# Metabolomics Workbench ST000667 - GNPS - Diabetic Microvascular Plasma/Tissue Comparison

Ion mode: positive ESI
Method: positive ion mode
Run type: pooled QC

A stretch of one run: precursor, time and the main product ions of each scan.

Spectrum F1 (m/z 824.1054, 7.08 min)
(184.0728 1000)
(812.6105 496)
(813.6146 417)
(185.0762 116)
(765.6055 115)
(824.0977 112)
(794.5980 88)
(651.5303 68)
(775.5227 68)
(652.5305 44)
(776.5115 34)
(764.6130 31)
(124.9993 29)

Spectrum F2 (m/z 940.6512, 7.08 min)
(746.6017 1000)
(858.5892 146)
(184.0721 80)
(880.5787 32)
(799.5150 24)
(799.5354 11)
(653.5468 10)

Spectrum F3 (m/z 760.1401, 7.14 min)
(184.0735 1000)
(124.9998 36)
(741.6260 32)
(86.0976 17)
(757.2048 17)
(185.0754 10)

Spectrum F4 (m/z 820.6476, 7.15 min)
(762.5972 1000)
(184.0737 164)

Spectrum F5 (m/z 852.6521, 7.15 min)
(794.6027 1000)
(852.6507 211)
(184.0731 120)
(762.5942 11)

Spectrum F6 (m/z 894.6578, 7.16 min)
(836.6066 1000)
(894.6598 168)
(184.0730 85)
(876.6795 32)
(835.5308 28)
(812.5975 14)
(524.3763 13)

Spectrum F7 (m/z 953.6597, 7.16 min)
(759.6351 1000)
(953.6595 229)
(184.0731 153)
(741.6243 15)

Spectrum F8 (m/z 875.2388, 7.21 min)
(184.0741 1000)
(875.2314 987)
(788.6161 312)
(814.4883 265)
(185.0810 177)
(810.6080 158)
(574.5148 133)
(815.6284 119)
(803.6055 118)
(59.0643 89)
(86.0990 65)
(125.0015 31)

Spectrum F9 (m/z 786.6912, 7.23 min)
(184.0741 1000)
(185.0771 215)
(768.6451 83)
(784.1316 40)
(125.0002 31)
(86.0980 13)

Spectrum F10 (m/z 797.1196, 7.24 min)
(788.6149 1000)
(184.0736 555)
(789.6130 33)
(125.0001 14)

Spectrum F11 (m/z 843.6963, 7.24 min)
(785.6516 1000)
(184.0736 191)
(843.7051 124)

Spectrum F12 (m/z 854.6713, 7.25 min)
(796.6198 1000)
(854.6672 152)
(184.0731 124)
(794.6382 20)

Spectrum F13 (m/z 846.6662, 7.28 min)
(788.6135 1000)
(846.6584 202)
(184.0744 123)

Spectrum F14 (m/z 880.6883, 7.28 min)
(822.6304 1000)
(880.6832 127)
(184.0739 103)
(788.6085 12)

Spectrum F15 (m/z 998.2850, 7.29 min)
(998.2811 1000)
(371.1013 830)
(445.1198 663)
(429.0882 649)
(355.0702 604)
(963.2466 524)
(503.1064 414)
(281.0518 255)
(341.0186 240)
(519.1377 162)
(297.0829 89)
(266.9996 79)
(223.0644 77)
(415.0363 70)

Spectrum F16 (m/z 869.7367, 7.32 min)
(811.6642 1000)
(184.0742 182)

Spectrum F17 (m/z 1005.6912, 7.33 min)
(811.6653 1000)
(1005.6892 219)
(184.0742 121)
(357.0699 13)
(374.0987 10)

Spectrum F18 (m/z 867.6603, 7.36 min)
(867.6573 1000)
(807.6288 339)
(809.6193 232)
(184.0741 70)
(185.0804 24)
(748.5719 21)
(808.5779 20)
(807.5532 18)
(807.5036 15)
(748.5468 14)
(624.5494 14)
(808.6042 13)
(807.4879 13)
(809.5503 13)

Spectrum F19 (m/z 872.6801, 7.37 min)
(814.6298 1000)
(184.0737 130)

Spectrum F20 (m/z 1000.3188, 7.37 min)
(965.2463 1000)
(371.1017 872)
(355.0701 827)
(429.0879 581)
(373.0992 483)
(372.1010 459)
(445.1200 455)
(431.0865 444)
(357.0691 424)
(356.0711 377)
(447.1180 357)
(430.0887 327)
(446.1203 276)
(505.1053 271)

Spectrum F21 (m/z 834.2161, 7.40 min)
(834.2136 1000)
(371.1006 593)
(355.0692 505)
(445.1182 390)
(429.0877 283)
(341.0175 178)
(281.0511 133)
(223.0637 76)
(266.9983 55)
(297.0818 52)
(299.0614 36)
(503.1071 35)
(447.0969 34)
(519.1373 34)

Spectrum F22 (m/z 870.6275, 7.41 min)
(812.6685 1000)
(870.6362 926)
(184.0734 188)
(811.5629 162)
(811.6601 113)
(812.5967 66)
(685.6137 47)
(848.6396 31)
(810.5612 30)
(185.0758 25)
(687.5453 16)
(810.6437 15)
(848.6664 12)
(836.5852 11)

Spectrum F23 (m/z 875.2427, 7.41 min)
(875.2435 1000)
(59.0636 138)
(184.0738 33)
(816.6343 15)
(872.4196 6)

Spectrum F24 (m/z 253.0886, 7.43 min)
(195.0365 1000)
(116.9686 665)
(59.0628 375)
(253.0896 127)
(134.9801 71)
(88.9384 36)
(114.9527 34)
(152.9915 32)
(92.9369 11)

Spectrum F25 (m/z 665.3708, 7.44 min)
(567.2637 1000)
(665.3733 888)
(623.3228 782)
(215.1418 220)
(511.2034 161)
(417.1607 143)
(361.0951 92)
(159.0805 86)
(241.0629 73)
(279.1139 59)
(315.1374 50)
(259.0713 50)
(297.1232 45)
(177.0916 44)

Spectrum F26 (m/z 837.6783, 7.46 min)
(837.6716 1000)
(184.0738 160)
(356.0706 42)
(357.0684 40)
(372.1017 31)
(373.0994 28)
(778.5543 28)
(355.0676 27)
(371.0987 20)
(358.0667 19)
(374.0994 17)
(281.0522 14)
(654.5519 14)
(448.1122 12)

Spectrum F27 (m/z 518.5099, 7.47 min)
(518.5137 1000)
(151.0967 452)
(319.2799 104)
(89.0598 82)
(333.3063 80)
(227.1678 66)
(483.3643 48)
(222.8875 43)
(249.8056 34)
(222.7832 33)
(319.3045 26)
(133.0868 25)

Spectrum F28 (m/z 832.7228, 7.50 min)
(774.6499 1000)
(184.0737 406)
(773.6513 67)
(185.0767 55)
(773.5397 18)
(814.6902 17)
(756.6494 12)

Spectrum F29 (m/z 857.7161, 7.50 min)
(799.6645 1000)
(857.7168 203)
(184.0739 191)
(797.6367 33)

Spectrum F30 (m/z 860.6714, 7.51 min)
(802.6259 1000)
(860.6650 339)
(184.0736 107)
(801.5463 15)
(801.6636 14)
